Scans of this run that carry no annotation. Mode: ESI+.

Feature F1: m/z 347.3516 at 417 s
# above 50% of base peak
329.1726
# 10-50%
311.1957	330.1823
# below 10%
187.1616	201.1403	293.1778	312.1371	327.1638	328.2571

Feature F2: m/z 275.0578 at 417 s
# above 50% of base peak
144.0516	255.0686	256.9629
# 10-50%
109.0841	168.9281	171.0531	176.9594	187.0767	196.9588	211.0633	213.0048	216.9684	219.1155	221.0983	227.2211	231.0900	237.1109	241.7405	247.0530	256.2978	257.1729	266.9914

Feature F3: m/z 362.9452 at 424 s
# above 50% of base peak
327.1795	343.1405	345.1777
# 10-50%
187.1013	201.1097	203.1880	221.0999	223.1091	281.1538	309.1587	311.1737	315.1744	325.2108	326.2120	328.1481	329.1521	344.1558	346.1817
# below 10%
219.0894	235.1332	293.1201	297.1342

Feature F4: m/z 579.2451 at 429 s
# above 50% of base peak
561.0151
# 10-50%
312.9872	535.0363	561.9310
# below 10%
289.0019	314.0583	489.0577	515.0603	516.0321	517.0066	536.0825	543.1141	563.0150

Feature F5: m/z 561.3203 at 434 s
# above 50% of base peak
515.0502	525.0304	543.0050
# 10-50%
203.0537	341.0143	342.0192	497.0412	498.0559	499.1074	501.0625	502.0401	516.0582	526.0148	544.0204
# below 10%
312.9904	339.0098	367.0336	500.0139	517.0979	518.0460	527.0247	545.0793

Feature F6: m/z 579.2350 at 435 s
# above 50% of base peak
543.0255	561.0188
# 10-50%
497.0680	499.0345	517.0679	524.9818	535.0580	544.0117	562.0130
# below 10%
289.0175	312.9691	313.9744	489.0499	498.0441	500.0284	501.0303	515.0769	518.0643	525.9885	533.1050	560.0504	563.0320

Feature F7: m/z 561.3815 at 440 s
# above 50% of base peak
515.0535	525.0042	543.0226
# 10-50%
242.9655	341.0132	497.0713	498.0434	499.0560	501.0088	516.0449	517.0305	525.9838	527.0050	544.0102	545.0055
# below 10%
203.0274	271.0564	274.9547	313.0104	342.0471	500.1035	502.0558

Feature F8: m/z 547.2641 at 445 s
# above 50% of base peak
275.0119	529.0028
# 10-50%
217.0653	273.0158	275.9986	469.0145	482.9923	485.0335	501.0294	503.0373	511.0262	529.9944
# below 10%
245.0190	257.0156	459.0285	461.0779	462.0355	467.0825	470.0324	498.0107	511.9908	530.9773

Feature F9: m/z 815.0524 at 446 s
# above 50% of base peak
594.9967
# 10-50%
325.0077	537.0492	554.9911	555.9836	595.9763	597.0035	795.0452	796.0173
# below 10%
337.0353	465.0724	509.0256	511.0681	515.0377	527.0245	538.0319	723.0507	767.0568	768.0441	769.0775	785.0474	797.0496

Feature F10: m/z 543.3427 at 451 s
# above 50% of base peak
245.0004	299.0222
# 10-50%
175.0238	202.9908	246.0276	296.9921	300.0110	497.0226	515.0587	516.0374	525.0061	526.0131
# below 10%
203.9662	298.0234	325.0206	469.0527	470.0313	482.9986	497.9764	498.9731	506.9565	527.0429

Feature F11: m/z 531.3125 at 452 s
# above 50% of base peak
259.0134	272.9872
# 10-50%
217.0479	260.0607	445.0137	485.0265	512.9994
# below 10%
175.0243	245.0327	260.9825	274.0576	284.9894	314.9799	438.9941	443.0533	446.1130	454.1074	457.0976	466.9948	486.0536	487.1450	494.9859

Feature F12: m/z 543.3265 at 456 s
# above 50% of base peak
245.0125	299.0069
# 10-50%
175.0275	203.0099	246.0353	297.0170	300.0240	515.0400	516.0258	524.0081	525.0107	525.9922
# below 10%
176.0421	204.0448	324.9987	469.0272	480.9953	497.0391	498.0433	499.0434	501.0684	507.0064

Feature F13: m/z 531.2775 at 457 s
# above 50% of base peak
259.0144
# 10-50%
217.0182	259.9816	272.9917	445.0254	485.0526	513.0457	514.0118
# below 10%
245.0205	273.9987	443.0131	443.9739	446.0110	457.0827	463.0935	466.9875	469.0155	469.9843	486.0051	487.0742	495.0132	514.9651

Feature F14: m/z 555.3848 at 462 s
# above 50% of base peak
527.0217
# 10-50%
437.0164	451.0573	469.0230	483.0414	511.0791	527.9883
# below 10%
438.0317	439.0972	441.0550	442.0224	452.0545	484.0376	496.0441	511.9813	513.1058	529.0458	539.9700

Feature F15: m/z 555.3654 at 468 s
# above 50% of base peak
527.0271
# 10-50%
437.0297	451.0149	469.0768	483.0491	511.0327	527.9948
# below 10%
438.0485	441.0688	452.0376	468.0880	470.0729	484.0450	494.9982	512.0143	513.0353	513.9781	529.0393	535.9955	539.0280	540.0165

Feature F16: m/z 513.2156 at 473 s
# above 50% of base peak
469.0451	470.0058	495.0161
# 10-50%
441.0779	457.0689	467.0540	471.0448	485.0027	486.0190	495.9974
# below 10%
322.9219	323.9821	413.0720	423.0427	439.0652	442.0447	451.0373	458.0380	468.0783	477.9850	480.9978	487.0240

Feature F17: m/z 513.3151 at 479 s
# above 50% of base peak
469.0557
# 10-50%
441.0241	442.0132	457.0439	467.0606	470.0132	485.0116	486.0377	495.0032	495.9889
# below 10%
324.0267	423.0531	439.0584	440.0345	451.0757	458.0747	468.0540	471.0277	477.9742	480.9734	487.0233	497.0203

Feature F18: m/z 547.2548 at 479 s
# above 50% of base peak
461.0765	482.9853	501.0191	528.9854
# 10-50%
272.9930	274.9960	324.9346	329.1665	455.0656	462.0728	473.0183	478.9990	484.0115	485.0085	486.0042	502.0248	510.9986	511.9752	530.0040
# below 10%
325.9764	439.0864	467.0651

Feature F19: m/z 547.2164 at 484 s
# above 50% of base peak
273.0308	500.9909	510.9834	529.0145
# 10-50%
243.0309	259.0072	271.0451	272.0942	274.0412	275.0563	287.0204	325.0068	461.0206	467.0624	473.0355	482.9872	483.9826	484.9897	502.0208	512.0154	528.0271	529.9875

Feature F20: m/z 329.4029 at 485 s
# above 50% of base peak
311.1803
# 10-50%
147.1594	187.1660	189.1696	221.0619	247.1101	251.1276	255.0690	269.0921	273.1256	293.1650	294.1308	312.2042
# below 10%
145.0810	159.1558	201.1558	203.1373	211.1148	233.0964	253.1257	275.0585	287.1282

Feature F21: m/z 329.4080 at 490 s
# above 50% of base peak
311.1851
# 10-50%
187.1401	255.1227	273.0797	293.1788	312.2034
# below 10%
145.0825	147.0654	189.1859	199.1720	201.1362	211.0981	221.0997	237.1787	241.0770	247.0652	251.1077	265.1527	269.1829	275.1772	283.1375	294.1190

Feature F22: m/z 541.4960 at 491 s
# above 50% of base peak
523.0022
# 10-50%
497.0479	523.9725
# below 10%
245.0815	498.0611	525.0121

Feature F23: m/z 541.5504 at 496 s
# above 50% of base peak
523.0400
# 10-50%
497.0700	523.9951
# below 10%
498.0989	525.0006

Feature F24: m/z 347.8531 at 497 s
# above 50% of base peak
329.2002
# 10-50%
221.1238	251.1050	311.1979	330.1870	331.2112
# below 10%
147.1659	157.1288	159.1381	185.0966	189.1145	191.1527	203.1173	209.1386	213.1485	223.1328	253.1197	273.1137	293.2202	295.1222	312.2666	313.2076

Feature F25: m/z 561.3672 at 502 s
# above 50% of base peak
542.9987
# 10-50%
273.0178	471.0898	481.0481	482.0452	497.0082	498.0104	499.0603	500.0526	515.0573	525.0243	525.9873	544.0034
# below 10%
270.9963	289.0356	453.0879	483.1023	486.9818	500.9891	516.0964	517.0542	544.9846

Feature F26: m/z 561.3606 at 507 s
# above 50% of base peak
543.0075
# 10-50%
273.0272	471.1292	481.0670	482.1003	497.0058	498.0408	499.0449	500.0524	515.0634	525.0228	525.9645	544.0154
# below 10%
245.0285	325.0195	475.0497	482.9957	487.0742	501.1055	516.0095	517.0651	545.0391

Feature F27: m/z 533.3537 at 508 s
# above 50% of base peak
515.0182
# 10-50%
469.0873	497.0536	516.0249
# below 10%
219.0606	453.0809	454.0493	455.9920	471.0297	473.0620	489.0857	498.0151	514.0992	517.0985

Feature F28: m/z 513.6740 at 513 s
# above 50% of base peak
469.0266
# 10-50%
441.0430	453.0350	457.0309	458.1123	467.0326	468.0260	470.0372	471.0313	485.0421	486.0608	494.9702	496.0169	496.9796
# below 10%
324.0034	439.0140	458.9633	482.0166	494.2351	498.0394	499.9878	504.0118

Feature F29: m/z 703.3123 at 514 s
# above 50% of base peak
513.0152
# 10-50%
273.0605	514.0045
# below 10%
274.0331	325.0791	395.0497	413.0935	597.0355	667.0488	668.0146	684.0992	685.0117	686.0759

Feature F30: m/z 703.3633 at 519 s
# above 50% of base peak
273.0343
# 10-50%
274.0512	413.0403	513.0284	667.0653	685.0543	686.0745
# below 10%
227.0109	255.0403	271.0718	395.0565	412.1408	414.0699	514.0018	579.1173	581.0161	606.9644	648.9862	667.9982	684.1417	684.5579	687.1843

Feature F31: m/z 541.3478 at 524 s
# above 50% of base peak
498.9911	513.0015
# 10-50%
485.0470	499.9634	514.0185
# below 10%
462.9981	470.0633	471.0191	486.0457	490.9601	498.0342	500.9955	515.0123	523.0056	524.0038	525.0163	525.9487	526.9729

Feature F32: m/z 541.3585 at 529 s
# above 50% of base peak
499.0201	512.9878
# 10-50%
485.0503	500.0092	514.0049	525.9738
# below 10%
470.0437	471.0627	486.0123	486.9523	490.9419	498.0580	501.0047	515.0209	523.0116	524.0068	525.1035	526.9366

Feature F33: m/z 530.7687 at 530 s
# above 50% of base peak
467.0623	485.0358	513.0244
# 10-50%
271.0315	453.0782	468.0959	486.0552	495.0447	498.0408	511.0448	512.0620	513.9839
# below 10%
272.0092	361.0838	454.0195	457.2461	468.9870	487.0621	496.0630	497.0255	499.0483	501.0620

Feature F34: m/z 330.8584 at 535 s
# above 50% of base peak
295.1672	311.1577	313.1780
# 10-50%
189.1746	191.1627	201.1074	221.1203	223.1394	255.1126	293.1600
# below 10%
145.0985	147.1216	187.0947	203.2078	247.0806	249.1007	251.1504	267.1992	275.2194	277.1179	285.1793	312.2036

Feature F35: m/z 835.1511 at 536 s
# above 50% of base peak
799.0820	817.0506
# 10-50%
501.1087	527.0639	529.0754	545.0339	547.0359	815.1771	818.0056
# below 10%
311.0724	329.1494	488.9975	530.0544	561.0901	583.0094	611.1099	771.0474	788.0565	789.0594	800.0837	814.1259	816.1093

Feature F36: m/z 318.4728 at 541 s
# above 50% of base peak
282.2813	300.2756
# 10-50%
283.3016	301.3049
# below 10%
252.2465	265.2438	266.2927	270.2330	299.2083

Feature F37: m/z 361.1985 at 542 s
# above 50% of base peak
311.1660	325.1765	343.1634
# 10-50%
187.1779	189.1855	283.1959	293.1876	297.2010	301.2098	312.1733	326.2159	329.1778
# below 10%
191.1734	201.2019	251.1444	265.1893	284.1987	294.1828	295.1932	315.1880	330.1973	344.1956

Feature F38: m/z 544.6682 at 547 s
# above 50% of base peak
527.0465
# 10-50%
257.0270	273.0542	473.0461	489.0303	499.0890	517.0474	525.0444	528.0334
# below 10%
216.9845	243.0199	245.0007	274.0592	275.0361	327.0180	445.1144	471.0898	474.0963	500.0774	501.0114	518.0566	526.0317

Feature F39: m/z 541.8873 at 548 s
# above 50% of base peak
499.0157	513.0298	523.0063	524.0387	525.0136
# 10-50%
485.0329	498.0533	500.0065	514.0183	526.0087
# below 10%
244.9068	469.0909	470.0511	471.0601	486.0108	496.9683	500.9968	507.0522	508.0486	509.0158	515.0140	527.0359

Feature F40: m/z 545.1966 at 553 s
# above 50% of base peak
527.0215
# 10-50%
273.0309	445.1413	473.1154	489.0693	499.0359	517.0561	527.9974
# below 10%
191.0751	243.0279	245.0230	257.0267	275.0017	327.0132	471.1245	474.1140	490.0045	500.0502	501.0441	518.0663	525.1058	529.0420

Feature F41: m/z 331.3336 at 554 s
# above 50% of base peak
295.1779	313.2055
# 10-50%
189.1384	296.1912	314.1785
# below 10%
147.1045	159.1584	161.1041	173.1616	175.1218	185.1621	187.1668	191.1480	199.1914	211.0572	221.1107	223.1442	235.1187	239.1370	251.1377	253.1138	277.1745

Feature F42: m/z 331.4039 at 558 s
# above 50% of base peak
295.1711	313.1766
# 10-50%
189.1117	296.1586	314.1623
# below 10%
133.1264	145.1611	147.1491	149.1234	161.1115	187.1360	190.2273	191.1822	199.1129	201.0896	203.1723	221.1285	239.1159	253.1364	267.1999	277.2152	285.1479

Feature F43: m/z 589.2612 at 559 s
# above 50% of base peak
571.0582
# 10-50%
557.0339	572.0416
# below 10%
243.0467	271.0136	283.0281	344.0900	511.1079	544.0579	558.0298	561.0118	573.0435

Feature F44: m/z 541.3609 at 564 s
# above 50% of base peak
499.0157	513.0254
# 10-50%
485.0349	500.0209	506.9692	514.0235	523.0007	524.0183	524.9874	525.9686
# below 10%
443.0396	469.0348	469.9754	470.9865	486.0186	490.9646	497.0118	497.9344	500.9786	515.0096	526.9475

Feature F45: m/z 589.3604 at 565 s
# above 50% of base peak
571.0414
# 10-50%
557.0286	572.0177
# below 10%
243.0618	283.0314	298.9964	558.0302	561.0410	573.0115

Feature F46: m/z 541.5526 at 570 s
# above 50% of base peak
499.0124	513.0101
# 10-50%
485.0383	499.9780	514.0090	522.9842	524.0300	525.0287	525.9528
# below 10%
443.0650	457.0551	469.0462	471.0212	481.0082	486.0484	497.0505	498.0093	500.9905	507.0051	515.0195	522.1199	526.9797

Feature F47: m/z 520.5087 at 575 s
# above 50% of base peak
184.0425	502.2990
# 10-50%
503.3131
# below 10%
185.0868	501.0199	504.2866

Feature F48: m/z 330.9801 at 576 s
# above 50% of base peak
295.1772	313.1635
# 10-50%
189.1417	201.1505	203.1550	277.2019	311.1874	314.1732
# below 10%
119.1282	149.1415	159.0812	161.0511	185.1368	187.1230	191.2027	221.0565	223.0819	249.1016	251.1607	253.1204	267.1758	296.1951

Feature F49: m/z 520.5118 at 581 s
# above 50% of base peak
184.0766	502.2029
# 10-50%
501.0840	502.3260	503.1170	503.2992
# below 10%
191.0290	300.9781	313.0151	331.2613	365.0805	445.1183	458.1298	473.0541	474.1158	475.1478	478.1524	489.1779	490.5316	503.9619	504.2807	510.5862

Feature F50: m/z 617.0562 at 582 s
# above 50% of base peak
287.0325	599.1617
# 10-50%
343.1423	344.1635	409.0952	411.0047	581.1038	597.1416	598.1425	600.1870
# below 10%
199.0732	201.0685	273.0186	313.0639	331.1913	393.0258	410.0076	533.2897	563.1569	572.2514	579.1512	601.2084

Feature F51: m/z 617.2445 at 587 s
# above 50% of base peak
343.1749	597.1439	598.1326	599.1673
# 10-50%
201.2044	273.0828	287.0375	344.1734	409.0626	411.0472	425.0602	553.1674	569.2228	571.2209	579.1749	581.1286	582.1631	600.0983
# below 10%
203.1759	329.1205	555.1000	563.1531

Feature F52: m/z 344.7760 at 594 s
# above 50% of base peak
120.1287	300.3311
# 10-50%
102.1342	145.1103	155.0753	161.1166	173.0939	187.1197	203.1751	225.1570	243.1270	267.1450	299.1944	301.3261	327.1570
# below 10%
189.1731	199.0707	201.1346	282.2726	285.1732	317.1650	325.1205

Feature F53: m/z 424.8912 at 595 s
# above 50% of base peak
389.2410	405.2356	407.2473
# 10-50%
169.1182	171.0943	211.0569	227.2000	229.1061	237.1048	265.1163	267.1044	269.1550	279.0975	283.1716	319.1759	323.1857	335.1269	337.1927	353.1468	393.2882	406.2341	408.2594

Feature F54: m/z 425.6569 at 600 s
# above 50% of base peak
389.2406
# 10-50%
209.1060	211.1261	225.1092	243.0777	244.1222	245.0902	265.1400	267.1634	285.1584	319.1915	339.1832	390.2749	407.2361	409.2492
# below 10%
155.1028	183.0877	301.1594	320.2366	325.1677	371.2632	408.2729

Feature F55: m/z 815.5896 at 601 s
# above 50% of base peak
524.1233	797.1426	798.0900
# 10-50%
506.1367	507.0985	525.0939	779.1259	796.1862	799.1232
# below 10%
508.0326	509.1606	522.0591	523.0851	780.1157	795.1898

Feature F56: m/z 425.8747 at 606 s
# above 50% of base peak
209.1461	243.0916	244.1335	245.1084	267.1232	285.1503	407.2356	409.2394
# 10-50%
184.1479	187.1410	197.0945	227.1323	249.1221	257.1996	265.1733	268.1025	283.1964	286.1411	325.1203	339.1867	389.2541	408.2471

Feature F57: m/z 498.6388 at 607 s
# above 50% of base peak
480.3582
# 10-50%
236.1319	481.3227
# below 10%
482.3459

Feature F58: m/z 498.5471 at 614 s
# above 50% of base peak
480.3594
# 10-50%
236.1575	481.3427
# below 10%
387.2057	393.2867	421.1762	435.0134	465.1977	479.2750	482.3004	483.9570

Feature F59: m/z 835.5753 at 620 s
# above 50% of base peak
817.1142
# 10-50%
545.0225	547.0651	799.0777	818.0656
# below 10%
243.0656	271.0346	273.0702	311.0154	473.0936	501.0876	517.1874	527.0480	528.0797	529.0617	546.0364	581.0715	791.1573	798.6895	800.0557	815.1641	816.2918

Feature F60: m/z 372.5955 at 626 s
# above 50% of base peak
116.1468	300.2528
# 10-50%
282.2762	301.2874	354.3246
# below 10%
117.1141	283.2641	306.3033	327.2739	336.3177	337.4095	355.2671

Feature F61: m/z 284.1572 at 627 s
# above 50% of base peak
264.2801
# 10-50%
247.1519	252.1732	265.1965	266.2261
# below 10%
100.1157	121.1310	134.1372	140.1167	155.0530	168.0842	213.1058	214.9883	238.2087	246.3029	253.2724	254.2382	255.0532	261.8970	267.1495	278.9908

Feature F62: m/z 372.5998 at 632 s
# above 50% of base peak
116.1138	300.2706
# 10-50%
282.2570	283.2838	301.2658	336.3594	354.2863
# below 10%
116.9950	201.2340	254.1306	265.2690	353.0672	355.3369

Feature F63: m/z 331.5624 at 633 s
# above 50% of base peak
295.1871	313.1599
# 10-50%
189.1527	296.2091	314.1870
# below 10%
149.1245	161.0798	185.1364	187.1796	191.1098	199.1040	201.1604	203.1231	221.0722	223.1422	225.1513	235.1206	239.1109	253.1659	267.2264	277.1776	285.1844

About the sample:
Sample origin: Fungi
Acquired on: amaZon X
Preparation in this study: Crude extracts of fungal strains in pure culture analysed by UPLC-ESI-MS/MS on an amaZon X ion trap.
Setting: root endosphere isolate
Material: crude extract of pure fungal culture
Method: UPLC-ESI-MS/MS, amaZon X
Project: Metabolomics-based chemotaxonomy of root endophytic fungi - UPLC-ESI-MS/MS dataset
